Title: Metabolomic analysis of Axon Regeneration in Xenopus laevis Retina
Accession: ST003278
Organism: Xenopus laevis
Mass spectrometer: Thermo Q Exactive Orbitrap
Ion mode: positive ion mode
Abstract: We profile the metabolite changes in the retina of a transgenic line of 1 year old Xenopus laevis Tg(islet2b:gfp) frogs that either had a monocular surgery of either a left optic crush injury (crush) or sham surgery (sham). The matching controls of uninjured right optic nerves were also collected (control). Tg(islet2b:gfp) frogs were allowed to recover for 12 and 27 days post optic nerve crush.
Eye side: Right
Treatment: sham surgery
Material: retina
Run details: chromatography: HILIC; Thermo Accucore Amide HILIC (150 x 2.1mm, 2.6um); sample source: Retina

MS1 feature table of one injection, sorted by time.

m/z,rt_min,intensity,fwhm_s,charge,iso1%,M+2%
174.0382,5.67,2.6e5,4,-,-,-
342.1301,5.67,2.6e5,8,-,-,-
181.0279,5.67,2.6e5,6,-,-,-
300.3251,5.67,2.6e5,8,-,-,-
203.9949,5.67,2.5e5,4,-,-,-
240.0270,5.67,2.4e5,4,-,-,-
244.0920,5.67,2.3e5,4,-,-,-
84.0812,5.67,2.3e5,40,-,-,-
198.0972,5.67,2.3e5,38,-,-,-
246.2056,5.67,2.2e5,9,-,-,-
318.2912,5.67,2.2e5,10,-,-,-
115.0866,5.67,2.2e5,16,-,-,-
159.1124,5.67,2.1e5,19,-,-,-
256.0242,5.67,2.0e5,7,-,-,-
276.1409,5.67,2.0e5,5,-,-,-
184.0728,5.67,1.9e5,8,-,-,-
131.0813,5.67,1.9e5,14,-,-,-
485.3570,5.67,1.9e5,4,-,-,-
153.1019,5.67,1.8e5,6,-,-,-
137.9480,5.67,1.7e5,8,-,-,-
123.9713,5.67,1.7e5,12,-,-,-
316.2109,5.67,1.7e5,14,-,-,-
564.3041,5.67,1.7e5,5,-,-,-
295.1279,5.67,1.6e5,5,-,-,-
566.3199,5.67,1.6e5,5,-,-,-
171.1487,5.67,1.6e5,13,-,-,-
130.0972,5.67,1.6e5,9,-,-,-
564.2469,5.67,1.6e5,10,-,-,-
524.3691,5.67,1.6e5,5,-,-,-
236.9797,5.67,1.6e5,13,-,-,-
172.1327,5.67,1.6e5,12,-,-,-
278.2317,5.67,1.6e5,13,-,-,-
169.1331,5.67,1.5e5,4,-,-,-
155.1175,5.67,1.5e5,12,-,-,-
195.1487,5.67,1.5e5,7,-,-,-
200.0225,5.67,1.5e5,12,-,-,-
194.1534,5.67,1.4e5,3,-,-,-
176.0913,5.67,1.4e5,20,-,-,-
208.1438,5.67,1.4e5,13,-,-,-
123.0549,5.67,1.4e5,19,-,-,-
139.0862,5.67,1.4e5,13,-,-,-
834.5983,5.67,1.4e5,3,-,-,-
205.9931,5.67,1.4e5,7,-,-,-
98.9190,5.67,1.3e5,5,-,-,-
222.0543,5.67,1.3e5,14,-,-,-
168.1127,5.67,1.3e5,10,-,-,-
142.1223,5.67,1.3e5,24,-,-,-
128.1068,5.67,1.3e5,21,-,-,-
190.0121,5.67,1.2e5,3,-,-,-
144.1379,5.67,1.2e5,39,-,-,-
181.9877,5.67,1.2e5,8,-,-,-
242.0224,5.67,1.2e5,5,-,-,-
233.0779,5.67,1.2e5,39,-,-,-
468.3071,5.67,1.2e5,6,-,-,-
207.1122,5.67,1.2e5,10,-,-,-
155.1538,5.67,1.2e5,3,-,-,-
153.1382,5.67,1.1e5,5,-,-,-
182.1382,5.67,1.1e5,27,-,-,-
138.0910,5.67,1.1e5,24,-,-,-
206.0769,5.67,1.1e5,8,-,-,-
534.2938,5.67,1.1e5,9,-,-,-
261.1300,5.67,1.1e5,12,-,-,-
324.1502,5.67,1.1e5,9,-,-,-
186.1483,5.67,1.1e5,17,-,-,-
150.1274,5.67,1.1e5,20,-,-,-
160.1327,5.67,1.0e5,14,-,-,-
880.5091,5.67,1.0e5,7,-,-,-
380.1457,5.67,1.0e5,6,-,-,-
878.5665,5.67,1.0e5,9,-,-,-
508.3382,5.67,1.0e5,8,-,-,-
305.1561,5.67,9.8e4,8,-,-,-
170.1283,5.67,9.8e4,8,-,-,-
500.2392,5.67,9.7e4,6,-,-,-
176.1389,5.67,9.6e4,17,-,-,-
593.2661,5.67,9.4e4,9,-,-,-
107.0704,5.67,9.2e4,20,-,-,-
164.1066,5.67,9.2e4,41,-,-,-
248.0887,5.67,9.1e4,21,-,-,-
222.9641,5.67,9.0e4,14,-,-,-
300.2007,5.67,8.9e4,16,-,-,-
200.1642,5.67,8.7e4,35,-,-,-
260.0434,5.67,8.7e4,10,-,-,-
154.9769,5.67,8.7e4,5,-,-,-
127.0864,5.67,8.5e4,21,-,-,-
163.1225,5.67,8.3e4,27,-,-,-
365.1561,5.67,8.3e4,9,-,-,-
277.1040,5.67,8.0e4,14,-,-,-
128.1432,5.67,7.6e4,31,-,-,-
302.1953,5.67,7.4e4,13,-,-,-
169.0967,5.67,7.2e4,19,-,-,-
292.2836,5.67,7.1e4,19,-,-,-
140.1430,5.67,7.0e4,18,-,-,-
289.1402,5.67,6.9e4,17,-,-,-
91.1135,5.68,8.5e5,23,-,-,-
95.0242,5.68,6.0e5,37,-,-,-
132.0805,5.68,5.1e5,37,-,-,-
72.0813,5.68,3.1e5,22,-,-,-
233.1740,5.68,2.8e5,23,-,-,-
160.0964,5.68,2.4e5,36,-,-,-
156.1379,5.68,2.2e5,35,-,-,-
173.0780,5.68,2.2e5,17,-,-,-
94.0654,5.68,1.7e5,15,-,-,-
193.1430,5.68,1.6e5,23,-,-,-
70.0657,5.68,1.3e5,29,-,-,-
205.1429,5.68,1.0e5,18,-,-,-
178.1221,5.68,9.2e4,28,-,-,-
286.2367,5.68,7.6e4,36,-,-,-
150.0579,5.70,7.8e5,9,-,-,-
182.0854,5.70,4.1e5,7,-,-,-
168.1226,5.70,3.6e5,36,-,-,-
176.0653,5.70,3.3e5,5,-,-,-
185.9593,5.70,2.8e5,7,-,-,-
255.1558,5.70,2.7e5,28,-,-,-
188.0888,5.70,2.0e5,9,-,-,-
216.9221,5.70,1.6e5,12,-,-,-
152.1178,5.70,1.3e5,12,-,-,-
210.0495,5.70,1.2e5,8,-,-,-
230.9376,5.70,1.2e5,22,-,-,-
176.1640,5.70,1.2e5,12,-,-,-
196.1327,5.70,1.0e5,17,-,-,-
94.0528,5.70,8.7e4,39,-,-,-
189.0518,5.70,8.3e4,20,-,-,-
85.0764,5.70,6.8e4,20,-,-,-
121.0161,5.72,8.7e5,9,-,-,-
158.9636,5.72,7.8e5,14,-,-,-
148.0034,5.72,6.2e5,9,-,-,-
106.9507,5.72,5.4e5,7,-,-,-
188.9531,5.72,5.1e5,7,-,-,-
167.0480,5.72,4.9e5,10,-,-,-
134.0809,5.72,4.9e5,23,-,-,-
186.9948,5.72,4.1e5,7,-,-,-
214.0056,5.72,3.7e5,8,-,-,-
120.9661,5.72,3.6e5,7,-,-,-
174.9375,5.72,3.6e5,8,-,-,-
106.0394,5.72,3.5e5,9,-,-,-
169.9853,5.72,3.4e5,9,-,-,-
211.0117,5.72,3.3e5,8,-,-,-
256.9402,5.72,3.1e5,9,-,-,-
165.0130,5.72,3.0e5,4,-,-,-
189.0299,5.72,2.7e5,7,-,-,-
157.0968,5.72,2.7e5,26,-,-,-
122.9244,5.72,2.3e5,7,-,-,-
147.9767,5.72,2.2e5,8,-,-,-
254.9819,5.72,2.2e5,9,-,-,-
163.9773,5.72,2.2e5,8,-,-,-
173.0293,5.72,2.0e5,8,-,-,-
144.1015,5.72,1.7e5,13,-,-,-
206.0394,5.72,1.6e5,3,-,-,-
82.0268,5.72,1.4e5,7,-,-,-
232.8960,5.72,1.3e5,6,-,-,-
127.1228,5.72,1.3e5,35,-,-,-
180.9868,5.72,1.2e5,4,-,-,-
207.2061,5.72,1.1e5,9,-,-,-
228.0212,5.72,1.0e5,3,-,-,-
140.0679,5.72,9.4e4,9,-,-,-
246.9115,5.72,8.9e4,7,-,-,-
231.0987,5.72,7.9e4,21,-,-,-
219.1234,5.72,7.4e4,7,-,-,-
338.9431,5.72,7.1e4,13,-,-,-
101.0711,5.73,4.4e5,41,-,-,-
103.0867,5.73,2.4e5,12,-,-,-
77.0714,5.73,2.0e5,37,-,-,-
130.0860,5.73,1.2e5,32,-,-,-
234.1329,5.73,1.0e5,27,-,-,-
190.1068,5.73,9.5e4,22,-,-,-
124.0755,5.73,8.8e4,23,-,-,-
166.0858,5.75,4.6e5,4,-,-,-
242.9247,5.75,3.5e5,10,-,-,-
124.0967,5.75,3.3e5,39,-,-,-
164.0913,5.75,2.0e5,23,-,-,-
178.1069,5.75,2.0e5,34,-,-,-
308.9535,5.75,1.9e5,12,-,-,-
134.1173,5.75,1.8e5,21,-,-,-
104.0959,5.75,1.7e5,6,-,-,-
272.1847,5.75,1.6e5,37,-,-,-
324.9273,5.75,1.6e5,9,-,-,-
136.0754,5.75,1.5e5,19,-,-,-
190.1432,5.75,1.2e5,10,-,-,-
98.0967,5.75,1.1e5,44,-,-,-
224.1850,5.75,1.0e5,27,-,-,-
310.9118,5.75,8.7e4,13,-,-,-
146.0808,5.75,8.5e4,37,-,-,-
322.2941,5.75,8.5e4,44,-,-,-
226.9507,5.77,7.7e5,9,-,-,-
240.9663,5.77,6.4e5,14,-,-,-
199.9900,5.77,3.2e5,8,-,-,-
206.1018,5.77,2.2e5,22,-,-,-
148.0964,5.77,1.9e5,39,-,-,-
105.0444,5.77,1.8e5,8,-,-,-
322.9692,5.77,1.7e5,9,-,-,-
294.9379,5.77,1.3e5,8,-,-,-
237.9725,5.77,1.3e5,10,-,-,-
112.0506,5.77,1.2e5,22,-,-,-
376.9407,5.77,1.1e5,9,-,-,-
156.0417,5.77,1.0e5,8,-,-,-
390.9562,5.77,9.9e4,9,-,-,-
211.1071,5.77,9.5e4,32,-,-,-
148.0753,5.77,7.4e4,18,-,-,-
170.1170,5.77,7.0e4,40,-,-,-
251.9881,5.77,6.9e4,13,-,-,-
